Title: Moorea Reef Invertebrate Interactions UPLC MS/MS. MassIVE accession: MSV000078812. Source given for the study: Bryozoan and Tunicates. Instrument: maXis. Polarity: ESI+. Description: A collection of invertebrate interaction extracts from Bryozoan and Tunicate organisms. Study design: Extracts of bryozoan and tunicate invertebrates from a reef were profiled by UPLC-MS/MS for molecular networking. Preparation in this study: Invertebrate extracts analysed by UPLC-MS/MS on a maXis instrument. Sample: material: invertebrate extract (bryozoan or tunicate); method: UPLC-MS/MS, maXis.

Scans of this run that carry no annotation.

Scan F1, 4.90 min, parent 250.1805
m/z	Intensity
235.9678	35
234.9491	100
229.2068	23
216.9466	48
216.9246	27
207.0358	20
201.9365	21
200.9429	21
198.9268	44
152.9496	31
149.0538	23
142.0145	23
135.0807	25
124.9898	30
119.9604	29
119.0820	25
114.0340	30
105.0249	27

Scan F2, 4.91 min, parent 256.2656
m/z	Intensity
256.2622	72
248.9400	39
235.9453	47
234.9369	100
234.0956	37
218.9394	45
216.9316	43
188.0219	40
185.0907	41
184.9662	52
177.1095	46
170.0167	68
169.9467	38
169.0559	49
162.0267	48
139.0062	35
130.0974	36
119.0820	37

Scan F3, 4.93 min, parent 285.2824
m/z	Intensity
270.2750	56
269.9230	36
237.1043	38
233.8980	36
230.2832	39
226.9361	34
221.1163	43
210.2423	35
191.0367	34
181.0622	35
174.9853	33
168.9345	39
128.0975	43
110.9752	33
109.0975	35
106.0875	100
102.0880	36
88.0777	40

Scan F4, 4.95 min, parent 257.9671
m/z	Intensity
256.2601	100
253.9455	30
252.9499	47
249.0910	36
234.9441	69
223.9351	32
214.9900	35
212.9172	30
206.0359	36
197.9070	29
195.0605	35
187.0444	37
169.0536	38
161.0652	33
160.0507	35
135.0799	69
125.0967	30
109.1017	32

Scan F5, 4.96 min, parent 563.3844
m/z	Intensity
551.0483	65
534.7039	61
487.1470	62
481.3564	68
479.6692	73
437.1971	58
433.3835	68
429.1992	61
418.9393	67
413.3806	63
409.9987	64
395.1935	63
393.1717	62
340.2781	100
289.2523	62
184.0718	90
153.0508	60
118.0189	56

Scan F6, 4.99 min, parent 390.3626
m/z	Intensity
371.3847	27
354.8646	28
330.3932	25
329.3179	33
328.3201	100
325.1611	25
320.3942	24
297.9904	26
290.9086	24
284.2927	51
276.0811	28
215.1212	24
198.0636	25
153.0187	24
149.0540	25
149.0201	31
146.1159	46
145.1055	23

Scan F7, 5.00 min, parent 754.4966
m/z	Intensity
752.3148	11
735.4065	15
734.4094	12
638.3790	11
616.9282	10
616.1528	11
538.1446	12
513.0669	15
505.0120	15
438.1923	30
437.1995	19
420.8505	13
368.3170	11
341.2826	20
340.2826	100
274.2697	14
240.2341	14
145.1295	12

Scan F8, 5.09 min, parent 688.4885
m/z	Intensity
580.3705	4
515.4165	4
413.1981	5
368.3053	5
360.8316	5
340.2813	5
325.2685	4
303.2630	4
296.2545	15
275.2776	25
274.2732	100
273.9140	4
256.2611	4
248.8554	4
229.2160	6
146.0605	5
142.0549	4
58.9087	4

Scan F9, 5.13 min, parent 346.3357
m/z	Intensity
346.3309	50
328.3178	12
290.8882	5
285.2973	36
284.9149	5
284.2938	100
284.2472	5
279.7216	5
255.1226	6
242.2678	5
240.2298	7
228.1002	6
183.1815	8
166.8086	5
150.1157	5
132.0970	5
113.0465	5
102.0919	6

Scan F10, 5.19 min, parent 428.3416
m/z	Intensity
428.3354	100
417.2304	7
369.9061	7
368.8931	7
364.9157	7
317.0383	6
315.2277	6
296.9232	7
293.1958	6
277.0102	6
274.2859	7
187.1447	8
177.0619	7
155.0798	7
150.9050	7
135.0799	14
115.0664	6
107.0916	6

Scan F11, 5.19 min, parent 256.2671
m/z	Intensity
256.2632	100
236.9465	33
236.0809	33
234.9382	70
224.0300	33
218.9800	39
216.9259	43
203.1140	36
170.9230	30
167.0860	40
159.0204	33
156.0473	35
145.0406	30
126.0906	36
125.0320	31
112.0905	39
93.0360	33
56.9559	35

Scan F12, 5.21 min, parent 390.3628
m/z	Intensity
390.3575	66
336.8646	14
329.3202	25
328.3177	100
314.9490	13
305.1641	16
301.8273	13
294.1094	13
284.2931	30
250.9431	13
245.7994	14
241.2709	14
240.2706	22
187.0687	13
184.0397	15
146.1249	14
145.1078	13
132.0980	15

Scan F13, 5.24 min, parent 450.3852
m/z	Intensity
448.2814	10
446.8560	11
438.3034	11
420.8376	11
398.6682	10
364.1982	12
363.0149	10
356.2742	10
345.3180	18
344.3168	100
317.1767	10
300.2838	24
212.2369	10
196.2064	11
196.0699	10
191.1632	11
133.0886	10
114.0893	10

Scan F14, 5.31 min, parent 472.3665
m/z	Intensity
454.3215	64
429.2808	64
424.0508	74
390.1675	65
376.0443	71
375.8977	64
368.8695	70
364.0917	65
312.8415	71
290.9286	65
259.0993	97
239.2668	65
226.0589	74
200.1901	64
186.1095	65
184.0665	68
147.1200	65
109.1015	100

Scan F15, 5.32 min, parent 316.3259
m/z	Intensity
298.3121	34
295.9131	29
270.2808	61
261.9148	40
257.2637	34
256.2961	50
256.2633	100
237.0508	30
231.1170	33
223.0815	29
188.9613	28
158.9277	35
146.1086	30
135.0792	34
130.0771	37
107.0896	29
103.0874	32
102.0893	28

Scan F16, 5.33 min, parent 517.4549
m/z	Intensity
517.4479	100
515.3729	32
478.8803	28
460.8340	28
435.8500	32
392.9030	32
390.8988	36
379.2875	31
362.8671	29
330.3966	36
322.9303	27
318.3608	28
278.0209	32
266.1128	29
239.0516	31
196.0727	26
186.9245	31
133.0679	26

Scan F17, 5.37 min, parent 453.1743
m/z	Intensity
432.1493	63
414.8568	70
389.8019	76
383.1665	70
375.1536	71
372.8880	63
368.3658	83
366.4368	70
348.2891	71
343.8638	70
339.0345	73
296.2516	63
282.1013	100
223.0871	64
185.0689	84
170.0011	79
141.9622	73
125.0631	66

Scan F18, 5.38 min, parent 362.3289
m/z	Intensity
354.9313	52
320.9706	71
314.3070	58
300.2812	63
300.0293	50
271.2925	47
269.7686	47
248.9335	49
214.0777	52
207.0559	55
200.2013	100
185.0121	47
177.0882	59
165.0814	52
163.0789	50
133.0678	47
132.1042	64
131.0837	57

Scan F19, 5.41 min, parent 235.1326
m/z	Intensity
222.9386	55
218.9328	51
200.9286	51
194.9323	73
180.0357	51
175.0087	52
166.9573	55
161.0975	100
149.0173	57
146.0772	54
145.0142	56
136.9409	64
135.0783	58
127.0101	52
121.0586	50
107.0837	69
105.0248	62
103.0570	52

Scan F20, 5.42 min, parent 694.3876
m/z	Intensity
694.3776	90
602.6057	29
591.7330	32
580.3506	45
577.3185	100
547.5089	38
541.3459	39
469.1971	32
437.2011	43
423.2867	51
407.1955	29
376.1328	28
324.2752	29
288.1094	30
221.0746	35
179.1055	32
100.0506	30
75.0129	30

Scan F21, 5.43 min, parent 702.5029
m/z	Intensity
666.4138	13
638.3627	12
612.8040	15
549.5538	14
477.1534	13
476.1807	13
476.1417	14
440.2997	18
437.1867	23
421.3069	16
310.2656	35
290.2934	16
289.2967	28
288.2892	100
286.2825	16
205.1144	16
104.1096	18
71.0094	15

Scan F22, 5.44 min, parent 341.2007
m/z	Intensity
321.0199	31
298.8860	40
267.1219	36
257.1111	31
240.2301	36
233.0615	30
228.9292	33
221.0505	31
211.1076	27
181.1231	30
163.1153	86
159.0790	42
149.0634	60
119.0838	32
107.0497	100
105.0695	31
91.0741	27
78.0523	27

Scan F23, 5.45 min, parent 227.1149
m/z	Intensity
212.2015	48
209.9447	40
203.1425	51
202.2131	50
191.0333	48
186.9320	84
186.0330	53
184.9689	94
183.9338	67
174.9904	41
166.9544	100
156.9475	47
147.0352	47
145.0187	47
143.9978	51
132.0416	54
98.9744	41
47.0193	39

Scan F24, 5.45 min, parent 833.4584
m/z	Intensity
768.6291	21
759.6069	17
712.6855	21
706.8726	19
612.7386	19
565.1605	22
524.2758	20
439.1935	22
438.1916	24
437.9023	25
437.2279	25
437.1905	100
431.7847	16
423.2023	17
420.3448	18
419.2386	57
379.3443	17
233.1738	18

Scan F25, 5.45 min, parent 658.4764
m/z	Intensity
538.7563	11
520.8929	9
519.2691	10
437.2008	10
432.8351	11
432.1443	11
431.9872	10
423.1696	9
349.1835	9
324.2888	10
269.0498	11
245.2659	32
244.2633	100
243.1366	15
226.9444	10
191.0168	11
143.0780	13
133.0882	15

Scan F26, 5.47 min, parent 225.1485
m/z	Intensity
222.1609	43
202.9549	36
184.9632	85
181.0349	33
178.0846	46
175.9860	35
169.0970	35
163.9740	41
156.9668	42
145.9832	48
138.9620	100
134.9417	35
121.0738	39
121.0147	40
120.9534	53
112.1281	46
111.0524	34
98.9790	37

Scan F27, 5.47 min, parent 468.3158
m/z	Intensity
393.8210	25
383.8515	35
348.8679	26
339.2282	33
337.2456	29
324.2532	27
301.8990	24
297.8727	33
258.1072	32
236.1451	24
222.0483	32
216.1573	27
190.0204	27
184.0721	100
174.0835	35
159.0778	27
137.0105	25
104.1033	27

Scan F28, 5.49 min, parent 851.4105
m/z	Intensity
693.3906	4
648.7260	4
592.6183	3
468.3011	4
440.1075	3
439.2019	10
438.1928	46
437.1931	100
436.0196	4
435.2848	3
424.2798	4
401.4881	4
383.3260	3
382.3302	3
362.0637	4
337.6698	3
198.0267	5
159.2034	3

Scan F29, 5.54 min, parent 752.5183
m/z	Intensity
707.1171	16
684.8072	15
597.7473	13
578.8085	12
456.1529	16
453.1659	22
439.1859	13
438.1948	57
437.4578	12
437.2479	18
437.1940	100
424.8782	13
368.3086	11
351.3245	12
337.2314	11
296.2481	11
266.1481	12
184.0717	17

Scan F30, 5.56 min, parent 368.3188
m/z	Intensity
368.3159	100
333.0627	17
324.3901	17
301.9101	17
297.1803	17
283.8782	16
283.7643	18
279.8911	17
270.2493	15
259.0705	14
246.9982	15
246.1924	16
156.0423	17
147.0838	16
132.0992	14
131.0852	15
124.0842	15
121.0653	16

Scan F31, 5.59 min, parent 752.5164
m/z	Intensity
679.6911	8
651.7144	10
605.3387	10
585.2200	10
535.4439	8
454.1744	8
453.1675	10
438.1959	28
437.1902	100
421.8913	8
373.0998	10
369.3113	17
368.3105	13
363.0035	8
337.1954	8
302.0381	9
288.9239	10
260.0095	8

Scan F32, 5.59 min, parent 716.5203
m/z	Intensity
714.3721	15
623.1085	17
611.2990	15
601.8010	17
577.9006	17
501.9457	16
437.1905	31
415.2464	18
414.7683	16
406.1692	18
309.0469	18
303.1279	16
302.3023	100
301.9068	19
300.2847	17
300.0331	17
156.1691	15
123.1180	18

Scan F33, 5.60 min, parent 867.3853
m/z	Intensity
833.6747	26
819.4365	28
741.6706	30
692.7007	31
658.8116	24
578.8573	33
454.8038	35
454.1700	44
453.1677	100
453.0198	25
446.6584	28
438.1942	25
437.1969	47
414.7359	30
381.1879	30
345.7035	24
260.0512	25
120.0934	29

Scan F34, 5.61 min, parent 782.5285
m/z	Intensity
676.7191	6
625.5000	5
618.7185	6
610.7150	5
439.1953	5
438.1960	11
437.1922	25
436.0460	8
435.1535	4
388.2849	5
387.2314	4
370.8678	4
369.3127	29
368.3137	100
368.2663	5
356.7145	5
193.2288	6
157.1029	5

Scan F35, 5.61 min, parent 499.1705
m/z	Intensity
455.3094	43
454.1539	51
453.1506	56
437.1906	100
403.2489	48
399.3244	46
383.9351	41
368.0998	40
360.2657	42
295.0818	39
266.1490	43
233.0505	38
217.0482	38
201.1633	37
196.0619	37
184.0724	41
125.1324	38
122.0326	39

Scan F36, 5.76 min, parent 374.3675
m/z	Intensity
372.3529	12
372.2451	10
356.3524	16
354.8788	14
353.0676	11
313.3268	50
312.3238	100
309.0464	10
287.9168	10
268.0757	11
247.7361	12
169.1308	11
164.0811	11
150.1143	13
118.9178	12
105.0676	11
102.0922	21
57.9448	11

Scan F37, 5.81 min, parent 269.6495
m/z	Intensity
251.9521	45
248.1841	45
240.1028	54
230.9807	44
214.9254	39
210.1296	45
204.0675	39
184.0721	99
169.0491	89
150.0413	43
142.0287	43
136.9293	60
135.0795	100
127.0729	40
125.0231	44
114.0361	43
107.0892	43
97.1024	38

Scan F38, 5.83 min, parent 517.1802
m/z	Intensity
491.1974	36
482.3246	37
477.3969	43
461.2554	48
457.2314	100
455.2277	39
445.2571	35
399.8909	41
359.2538	35
352.8549	37
203.0120	34
200.2003	34
184.0745	85
151.1617	33
146.9843	45
126.0638	31
125.0009	44
104.1055	39

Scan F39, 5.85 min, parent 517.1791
m/z	Intensity
483.7406	44
457.2260	64
434.2025	39
311.2497	66
255.1444	38
233.0710	44
219.0417	38
207.0216	42
185.0766	44
184.0713	100
179.1028	44
178.1697	38
146.9767	67
143.0140	37
129.0626	39
125.0016	53
103.8966	40
98.9772	37

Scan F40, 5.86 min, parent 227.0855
m/z	Intensity
209.9537	37
187.0956	47
187.0112	34
184.9661	100
178.1087	46
169.0480	36
166.9546	66
159.1256	43
156.9752	34
142.0618	50
139.9598	40
138.9604	40
137.9913	40
136.9874	35
134.0446	49
130.9949	38
108.0859	37
91.0534	36

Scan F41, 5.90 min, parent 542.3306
m/z	Intensity
482.3814	16
476.3078	25
446.1621	16
418.2387	14
417.2337	32
404.8391	13
366.8636	14
325.1642	14
291.9812	15
263.1158	15
258.1090	13
185.0721	20
184.0719	100
146.9825	18
126.0080	18
125.0003	32
104.1360	17
104.1078	27

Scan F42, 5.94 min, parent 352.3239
m/z	Intensity
352.3211	36
336.3256	100
320.2089	39
289.2553	37
281.9046	43
276.1338	41
251.9050	51
248.9370	43
242.8986	51
193.1040	39
188.0438	36
166.0670	47
156.9207	51
145.0910	45
141.0657	38
109.1120	46
106.0864	36
102.0882	50

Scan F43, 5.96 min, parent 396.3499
m/z	Intensity
377.8946	31
354.8805	23
337.3356	54
336.3208	100
321.9014	23
308.1312	27
297.9075	22
238.8300	27
237.0812	23
216.0641	22
178.0875	24
175.1140	23
158.0812	26
157.0999	25
135.0790	40
123.1156	23
109.1015	21
88.0776	24

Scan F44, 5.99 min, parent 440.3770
m/z	Intensity
438.2002	100
424.8411	57
381.3542	72
349.1803	63
342.8450	50
336.8698	56
331.1919	88
324.7443	48
299.2537	83
295.1911	48
251.0970	51
248.9333	49
226.1214	59
196.0925	56
196.0714	49
183.0611	53
175.1560	52
125.1297	46

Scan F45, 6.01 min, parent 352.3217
m/z	Intensity
341.2611	20
338.3424	25
336.3241	100
312.3313	29
310.3029	44
303.1552	18
299.0584	22
286.3194	23
278.9997	20
277.2086	21
258.9038	21
248.9240	21
248.0681	19
203.1450	20
195.1183	19
154.9434	23
106.0851	49
88.0757	27

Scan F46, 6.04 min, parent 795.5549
m/z	Intensity
699.7737	69
678.5857	59
602.8004	62
518.2370	79
504.3002	69
499.3412	61
463.2188	59
439.1899	74
437.1972	100
430.2121	69
406.1563	71
392.9850	59
378.3306	75
360.8838	69
333.2727	77
319.0562	64
270.1932	75
176.1392	61

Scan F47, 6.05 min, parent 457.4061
m/z	Intensity
455.3502	46
442.2715	45
421.1636	43
415.8618	40
393.1980	39
332.8480	47
321.0524	48
315.2697	39
314.2791	68
313.2726	100
300.2531	39
279.0826	38
270.0527	47
258.1234	47
235.0732	46
230.0986	38
219.0563	40
215.1761	38

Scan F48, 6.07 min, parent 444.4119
m/z	Intensity
444.4060	100
442.3857	40
426.3953	18
419.8383	15
383.3710	36
382.3640	73
338.3463	64
332.8373	18
331.1863	22
296.2653	16
223.1554	15
211.1861	16
210.9694	13
200.1625	15
161.8848	14
146.1204	18
144.1031	16
47.9375	14

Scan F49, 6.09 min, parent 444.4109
m/z	Intensity
442.3869	39
441.3719	44
428.3335	22
391.3352	21
383.3705	70
382.3689	100
381.3552	22
380.3491	41
338.3436	81
336.3247	60
333.1170	21
331.1841	39
294.3173	21
269.9337	29
236.1463	42
178.9433	21
169.0534	21
132.1026	27

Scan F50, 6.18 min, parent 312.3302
m/z	Intensity
299.9052	64
296.0667	67
295.1434	74
294.9356	63
269.0406	86
258.2781	71
252.9064	67
240.1905	78
240.0980	100
228.9766	63
210.9644	82
184.0737	97
154.9385	63
144.0816	62
136.9292	64
117.8955	70
117.0375	70
104.0893	66

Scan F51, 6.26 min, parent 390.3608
m/z	Intensity
378.1491	14
361.2810	15
343.3390	22
342.3368	45
332.2607	15
328.3219	16
312.3139	14
310.3109	14
300.8878	16
299.3115	54
298.3101	100
282.1515	14
262.0948	20
174.2045	16
166.1032	29
162.1131	26
132.0996	36
125.0987	16

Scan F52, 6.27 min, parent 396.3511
m/z	Intensity
380.9738	16
350.2927	16
348.7867	18
338.3413	100
329.1067	16
324.9058	16
312.3209	18
302.8817	18
258.0564	16
246.9886	15
240.1350	15
211.9412	16
183.9935	19
161.0634	16
150.1097	16
133.0740	20
102.0921	17
97.1004	19

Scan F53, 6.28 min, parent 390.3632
m/z	Intensity
372.3433	9
343.3358	11
342.3384	26
332.1881	8
331.1992	9
310.3097	10
302.3073	11
300.3222	11
299.3138	24
298.3710	8
298.3088	100
284.2923	22
256.2586	13
166.1093	20
163.1126	9
162.1163	9
136.9306	8
118.0850	16

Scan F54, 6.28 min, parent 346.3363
m/z	Intensity
344.3529	16
329.3521	8
328.3213	20
315.2275	8
299.3130	23
298.3083	100
289.1365	8
282.3084	11
262.9100	8
240.2737	10
193.1314	8
155.0747	9
145.1052	9
140.9545	8
131.0906	11
122.0759	17
118.0863	16
47.0098	9

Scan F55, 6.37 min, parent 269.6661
m/z	Intensity
240.9338	39
229.1523	40
228.9751	42
221.9181	42
198.9655	39
195.0627	38
194.9072	38
184.0732	100
164.0836	50
154.9409	38
142.9854	45
136.9328	62
130.9994	46
124.9985	42
112.9934	40
104.1127	39
91.0875	52
75.9096	40

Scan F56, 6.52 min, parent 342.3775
m/z	Intensity
342.3726	91
335.9287	31
335.3712	27
331.7206	28
326.3410	33
323.2265	28
286.3081	52
277.2185	30
260.9175	29
245.0948	30
231.2508	28
230.2477	42
210.9665	31
200.9483	34
174.1813	100
144.9974	27
130.0927	32
129.0694	41

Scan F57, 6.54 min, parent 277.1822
m/z	Intensity
277.1796	71
254.0526	21
235.1673	100
230.9358	20
221.1455	23
216.9771	21
198.9347	21
184.0718	28
180.9488	22
159.1137	53
159.0820	33
149.0199	40
148.9785	22
147.1102	21
136.8175	21
124.9985	23
121.0258	20
98.0946	20

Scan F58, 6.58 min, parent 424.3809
m/z	Intensity
424.3746	100
422.3586	12
365.1442	13
338.1007	12
334.3006	12
331.2674	14
323.0722	12
316.8569	15
315.1951	25
288.9263	13
256.3017	17
240.0945	12
229.9747	13
195.0096	12
169.0426	13
148.0426	16
121.0978	13
104.1094	13

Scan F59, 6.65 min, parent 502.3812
m/z	Intensity
465.2568	6
445.2687	7
399.2039	7
378.0833	7
365.3079	10
341.3027	8
331.1015	7
306.0537	8
236.1534	8
202.2078	11
201.2023	18
200.1998	100
173.0264	6
132.1036	7
120.9667	9
104.1101	7
104.0649	7
102.0901	10

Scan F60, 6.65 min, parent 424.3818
m/z	Intensity
424.3772	100
422.3648	19
419.1702	12
365.3221	15
347.2350	12
337.8856	17
320.8815	16
316.2064	12
286.2185	18
262.9584	13
253.2323	15
234.0163	12
220.9373	15
185.1392	13
167.0936	14
154.9410	13
147.1223	21
129.1395	17

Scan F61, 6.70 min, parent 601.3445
m/z	Intensity
421.2948	7
396.8630	7
345.3372	7
342.3109	12
341.3039	100
301.1373	10
268.1867	7
267.2657	8
263.0424	7
261.0295	7
229.1466	8
155.0773	6
155.0087	36
148.0769	8
138.0929	6
137.1296	8
111.1113	6
104.1044	8

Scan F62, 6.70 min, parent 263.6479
m/z	Intensity
233.0712	30
222.9942	24
210.9682	28
205.0803	25
198.9685	25
197.0039	24
192.9588	42
154.9405	75
150.9979	26
150.1096	30
147.0187	24
136.9293	100
129.0650	26
118.9177	38
113.0506	33
110.9772	32
102.0460	24
65.0093	26

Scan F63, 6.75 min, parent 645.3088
m/z	Intensity
645.3003	48
549.2414	10
505.2837	10
483.2596	14
466.2366	24
465.2343	100
447.0866	8
376.2485	8
359.0350	10
305.0025	15
286.9885	49
275.2022	9
272.1619	9
234.9938	14
228.2350	9
143.0782	9
129.1010	9
104.1076	9

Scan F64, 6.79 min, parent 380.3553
m/z	Intensity
368.1944	72
350.1366	66
302.8853	64
272.1096	76
265.2892	93
264.2761	78
252.9034	69
233.0469	100
208.0131	66
197.1268	86
195.1324	66
192.1323	64
177.9894	78
175.1431	84
171.1155	79
154.9397	76
131.0064	97
118.9258	90

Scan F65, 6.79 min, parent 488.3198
m/z	Intensity
447.2852	32
446.2725	48
445.2694	94
443.2472	24
431.2414	24
428.8729	23
428.4256	28
412.8502	28
402.1663	25
349.3294	28
320.1945	27
264.2664	24
260.1408	30
234.1261	30
220.0438	26
208.7797	24
176.9897	100
104.1096	26

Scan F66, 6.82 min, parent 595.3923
m/z	Intensity
576.4754	71
576.4181	61
528.4883	54
518.8030	56
505.2386	77
502.0248	56
490.2538	54
391.3110	61
373.0067	61
316.0293	58
306.1718	69
301.1463	100
283.7672	52
245.1382	56
184.0725	64
145.1027	57
135.0088	57
104.1064	61

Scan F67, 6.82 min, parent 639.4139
m/z	Intensity
639.4050	100
637.3817	83
594.2267	36
592.2938	38
541.1113	32
481.2548	36
407.3195	39
366.2233	40
354.3767	32
322.3473	32
315.2021	34
283.0216	66
217.0415	41
176.9902	36
149.0925	32
119.0840	31
104.1176	42
101.0597	34

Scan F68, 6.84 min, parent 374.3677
m/z	Intensity
356.3533	7
328.3636	8
327.3448	25
326.3425	100
317.0483	7
313.3183	8
309.1300	10
307.6735	7
294.1189	11
268.2904	7
184.0878	7
169.0892	7
136.9314	14
122.0792	19
118.0811	13
106.0852	7
88.0756	9
85.0832	7

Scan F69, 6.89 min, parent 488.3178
m/z	Intensity
480.2539	9
448.2753	8
447.2909	18
446.2697	42
445.2677	100
443.5399	8
427.2604	20
392.2719	9
365.3027	10
313.3163	8
308.9485	8
288.9336	8
195.0026	25
176.9922	88
164.0073	9
145.9957	10
120.9658	11
97.0279	8

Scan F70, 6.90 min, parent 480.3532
m/z	Intensity
463.3615	16
358.0519	17
343.3017	18
342.3008	18
341.3033	62
281.1433	17
254.9633	21
252.2741	16
250.0487	19
209.9940	20
201.0611	20
197.0778	16
196.0724	100
173.0304	17
155.0474	18
153.0312	22
124.9963	15
119.1014	15

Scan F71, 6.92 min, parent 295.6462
m/z	Intensity
217.0944	37
214.9225	54
210.9696	44
205.9384	39
195.9667	36
190.0865	40
186.9216	42
174.9442	36
172.9522	47
154.9407	74
153.9104	37
149.0198	50
140.9262	37
136.9314	100
133.1022	47
131.0063	48
109.1077	50
55.0154	41

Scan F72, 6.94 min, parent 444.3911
m/z	Intensity
417.2708	48
382.3533	36
381.8401	41
370.3383	48
335.1565	40
322.0263	46
285.2905	40
284.2924	100
240.1011	45
237.9149	54
228.9779	39
217.0270	40
183.1205	48
169.9440	35
155.0822	39
146.9993	40
146.0580	44
145.1004	39

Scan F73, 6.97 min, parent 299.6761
m/z	Intensity
296.0640	78
285.2878	84
259.1669	97
254.9886	81
254.1515	88
250.0399	81
236.9867	86
212.9099	90
206.1615	81
200.0673	81
196.9763	81
177.0224	78
175.1933	100
151.1448	83
145.1127	79
136.9365	97
132.8593	97
130.9975	95

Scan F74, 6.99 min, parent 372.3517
m/z	Intensity
370.4023	100
326.3420	17
312.2946	20
311.1521	14
258.2903	16
231.2593	16
230.2503	15
226.9393	12
202.2283	15
200.2164	15
194.9521	14
185.2073	13
177.9684	17
156.1742	15
136.9342	13
132.9671	14
120.0979	14
105.0739	15
